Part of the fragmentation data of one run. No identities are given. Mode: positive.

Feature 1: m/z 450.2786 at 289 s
strong (>30%): 125.099 189.116 227.133 245.144 415.242
medium (5-30%): 97.103 107.088 143.110 153.095 171.105 228.137 246.147 397.230 398.236 416.247 447.247 447.279
weak (<5%): 83.088 109.103 126.102 135.083 172.109 190.120 191.110 309.172 433.264 448.249 448.287

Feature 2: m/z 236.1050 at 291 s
strong (>30%): 105.036 171.037 189.048 209.054 227.065
medium (5-30%): 83.086 91.055 95.050 97.105 107.084 125.098 131.004 137.033 149.018 153.026 163.080 165.025 173.053 175.031 183.038 193.043 197.054 201.047 207.060 215.063 217.078 228.067 234.228

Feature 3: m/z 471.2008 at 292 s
strong (>30%): 263.086 429.271
medium (5-30%): 227.064 245.076 261.117 301.103 319.115 353.257 354.259 430.274 431.278 469.350 471.202
weak (<5%): 121.104 125.098 153.094 209.123 227.135 245.149 264.088 302.107 308.254 336.248 372.271 447.278 468.273 469.253 469.282

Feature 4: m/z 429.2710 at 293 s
strong (>30%): 427.256 429.271
medium (5-30%): 227.133
weak (<5%): 83.087 97.103 107.088 119.088 121.105 123.084 125.099 143.111 145.106 147.122 149.101 151.080 153.095 159.123 163.116 171.106 189.117 191.110 209.123 245.146 353.256 354.264 355.264 399.245 415.246

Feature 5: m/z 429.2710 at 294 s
strong (>30%): 427.255 429.271
weak (<5%): 107.088 109.066 121.104 123.083 125.099 133.068 133.104 135.117 147.120 149.099 153.095 163.114 167.112 197.136 209.124 213.168 214.171 227.133 243.143 307.249 309.255 353.256 354.259 355.264 399.750 408.255

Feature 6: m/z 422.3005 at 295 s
strong (>30%): 243.144 307.250 351.240 353.256 369.251
medium (5-30%): 145.105 147.120 197.137 199.153 209.133 213.169 227.149 229.164 244.148 245.159 271.177 308.253 323.245 325.261 333.230 335.245 354.260 370.255 371.266 387.263 389.277 419.251 420.254

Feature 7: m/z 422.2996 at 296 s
strong (>30%): 243.145 353.256 369.253 419.251 420.253
medium (5-30%): 95.089 107.089 119.088 125.098 139.116 159.122 189.117 197.137 199.154 213.170 227.134 229.164 235.139 245.156 307.251 323.247 335.246 351.242 354.259 370.255 371.266 389.280 420.289

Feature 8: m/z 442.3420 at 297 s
strong (>30%): 442.342
medium (5-30%): 424.331 425.333
weak (<5%): 95.088 107.088 108.084 119.089 121.104 122.099 125.099 133.106 145.105 147.118 155.111 160.116 161.125 163.117 233.084 269.264 299.242 384.300 422.318 426.340 439.241 439.277 440.245 440.285 440.328

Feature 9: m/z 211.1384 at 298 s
strong (>30%): 105.035 149.063
medium (5-30%): 77.041 79.057 81.071 82.991 91.056 95.052 96.046 105.073 107.086 153.024 154.127 209.208
weak (<5%): 81.034 93.066 106.041 109.069 109.105 110.058 131.086 133.105 145.020 153.060 169.023 171.038 179.026 197.009

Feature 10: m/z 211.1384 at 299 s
strong (>30%): 105.036 149.064
medium (5-30%): 77.040 79.056 81.075 83.050 84.959 91.056 93.073 95.051 105.070 106.042 107.088 109.067 119.090 123.080 125.061 131.088 133.106 135.082 147.040 167.130 179.010 209.177
weak (<5%): 97.064 119.064 149.102 159.039

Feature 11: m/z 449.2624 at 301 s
strong (>30%): 447.247 447.280 449.261
medium (5-30%): 95.088 123.082 133.105 139.117 142.162 145.105 154.125 172.138 191.111 193.124 199.156 227.136 241.149 245.147 249.153 291.164 309.265 310.269 333.103 333.211 337.261 351.221 355.273 433.264 446.268

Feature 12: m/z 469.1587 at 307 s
strong (>30%): 469.159
medium (5-30%): 466.260 467.271
weak (<5%): 95.088 109.104 121.105 123.045 125.100 128.147 129.055 133.105 149.063 149.102 153.095 154.127 161.102 167.110 172.138 209.123 233.086 261.118 277.076 282.252 347.119 381.105 382.112 452.324 466.349

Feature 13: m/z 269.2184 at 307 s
strong (>30%): 267.163
medium (5-30%): 91.057 93.072 95.087 109.104 119.088 121.067 121.105 133.105 135.120 147.120 159.121 219.093 237.108 249.153 250.154
weak (<5%): 81.071 107.090 123.083 131.089 135.085 145.105 149.100 182.103 189.048 201.086 215.027 251.207

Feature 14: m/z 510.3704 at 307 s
strong (>30%): 492.359 493.363 510.370
medium (5-30%): 494.366 495.334 496.333 507.273 507.305 508.311 508.349
weak (<5%): 109.068 123.084 125.100 127.079 133.105 135.120 149.065 149.100 165.097 209.121 241.151 261.117 351.223 435.282 451.341 474.346 477.323 490.336

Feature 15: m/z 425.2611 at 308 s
strong (>30%): 353.257 371.268 423.246 425.263
medium (5-30%): 95.088 107.087 121.104 123.083 125.099 130.069 131.089 133.104 141.096 142.162 147.123 163.118 180.106 225.168 233.123 335.245 354.261 372.270 373.274 406.338 422.274 422.304 423.283 423.332

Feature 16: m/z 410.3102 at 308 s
strong (>30%): 114.069
medium (5-30%): 119.088 145.106 163.117 209.123 237.105 263.087 295.235 296.266 407.255 408.257 408.301 410.310
weak (<5%): 83.089 131.091 149.102 149.137 151.116 153.095 159.121 183.143 207.106 247.094 369.204 391.342 392.305 407.335 408.221

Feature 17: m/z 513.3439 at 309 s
strong (>30%): 495.335 513.344
medium (5-30%): 153.095 492.359 493.363 494.377 496.336 510.325 510.372 511.306 511.366
weak (<5%): 123.047 125.100 127.114 143.112 147.121 151.117 155.111 156.082 159.121 163.117 165.093 167.113 180.107 183.107 221.159 237.109 497.346

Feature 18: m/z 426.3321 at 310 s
strong (>30%): 355.273
medium (5-30%): 159.122 199.154 213.169 245.160 353.257 356.276 371.268 372.271 373.283
weak (<5%): 107.088 119.089 121.103 133.104 145.106 147.121 161.137 185.139 227.149 227.184 247.176 259.177 261.191 319.249 335.245 337.261 357.277 374.288

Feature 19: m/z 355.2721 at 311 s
strong (>30%): 119.088 133.105 145.105 147.121 213.170 355.271
medium (5-30%): 93.072 105.072 107.088 121.104 131.088 135.120 157.105 159.122 161.137 171.120 173.139 185.139 187.153 199.153 211.154 227.185 239.184 245.159 247.175 254.209 261.192 353.242

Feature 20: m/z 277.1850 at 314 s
strong (>30%): 277.184
medium (5-30%): 81.073 91.056 93.071 95.089 105.073 107.088 119.089 121.104 122.102 133.101 135.086 147.122 149.137 159.120 193.060 201.049 227.063 234.958 245.077 252.972 275.224 275.286
weak (<5%): 79.059 135.120 145.103 217.052 235.224

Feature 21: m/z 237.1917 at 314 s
strong (>30%): 105.037
medium (5-30%): 95.053 105.072 107.088 109.067 133.104 151.117 163.080 171.038 224.136 235.226
weak (<5%): 77.041 79.058 81.069 91.056 106.038 119.089 121.103 123.083 131.089 136.109 145.105 147.119 159.038 163.115 175.033 193.043 201.049

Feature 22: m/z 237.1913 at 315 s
strong (>30%): 105.037
medium (5-30%): 81.071 95.053 95.088 105.071 106.039 123.084 131.006 133.105 151.117 163.079 235.226
weak (<5%): 77.042 91.057 107.089 109.070 120.087 123.118 131.090 135.084 137.110 143.088 145.102 153.024 167.025 189.045 189.156 227.062

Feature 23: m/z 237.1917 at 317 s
strong (>30%): 105.037
medium (5-30%): 77.040 81.072 91.057 95.051 105.073 109.065 110.087 123.094 123.120 127.115 133.105 135.088 137.111 145.102 147.118 151.117 153.026 155.039 163.079 171.037 217.082 235.227
weak (<5%): 106.038 119.088 189.049 191.063 215.034

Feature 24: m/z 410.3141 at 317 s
strong (>30%): 410.316
medium (5-30%): 114.069
weak (<5%): 97.067 107.089 115.071 119.087 121.104 123.085 123.119 125.098 137.099 147.120 149.100 153.095 157.103 159.121 163.115 167.111 209.123 215.188 245.074 263.089 387.178 392.300 407.252 407.339 408.255 408.318

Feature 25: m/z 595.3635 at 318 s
strong (>30%): 180.107 303.179
medium (5-30%): 181.110 304.181 470.277
weak (<5%): 124.079 126.093 305.192 345.190 379.220 471.280 592.382 593.345 595.360

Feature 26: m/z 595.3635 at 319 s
strong (>30%): 180.107 303.179
medium (5-30%): 181.110 304.182 470.277
weak (<5%): 124.079 126.095 182.114 305.193 345.190 471.280 592.380 593.346 595.361

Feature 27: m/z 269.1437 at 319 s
strong (>30%): 267.163
medium (5-30%): 79.056 95.088 107.088 109.070 121.105 123.047 127.115 133.105 149.061 151.117 200.110 249.153 269.146
weak (<5%): 93.072 119.088 123.122 128.991 145.105 147.002 149.103 157.108 158.089 183.042 193.127 215.030 231.060 257.185

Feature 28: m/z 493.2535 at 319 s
strong (>30%): 491.310 493.256
medium (5-30%): 109.104 121.107 123.083 125.100 149.100 180.108 233.086 490.269 490.300 490.359
weak (<5%): 107.052 107.090 125.062 135.084 135.122 145.108 151.080 165.097 193.127 227.132 249.113 251.134 335.194 433.275 458.339 473.300

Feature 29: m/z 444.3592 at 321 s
strong (>30%): 180.107 357.290 444.359
medium (5-30%): 81.074 93.072 107.088 109.104 119.089 121.105 125.100 133.105 135.121 145.105 147.122 149.136 159.122 161.137 195.145 242.077 321.264 339.282 349.153 358.293 367.165 379.309 397.323 415.334 442.341

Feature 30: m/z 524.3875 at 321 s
strong (>30%): 506.377 507.380 524.388
medium (5-30%): 508.384 521.356
weak (<5%): 180.107 277.186 488.364 509.385 521.288 522.362

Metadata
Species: Homo sapiens
Instrument: impact
Material: feces
Method: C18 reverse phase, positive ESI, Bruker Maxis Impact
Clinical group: type 1 diabetes
Extract: methanol-water (1:1)
Project: SEED Grants - - Fecal
Tags: GNPS, SEED Grants, Metabolomics, Fecal
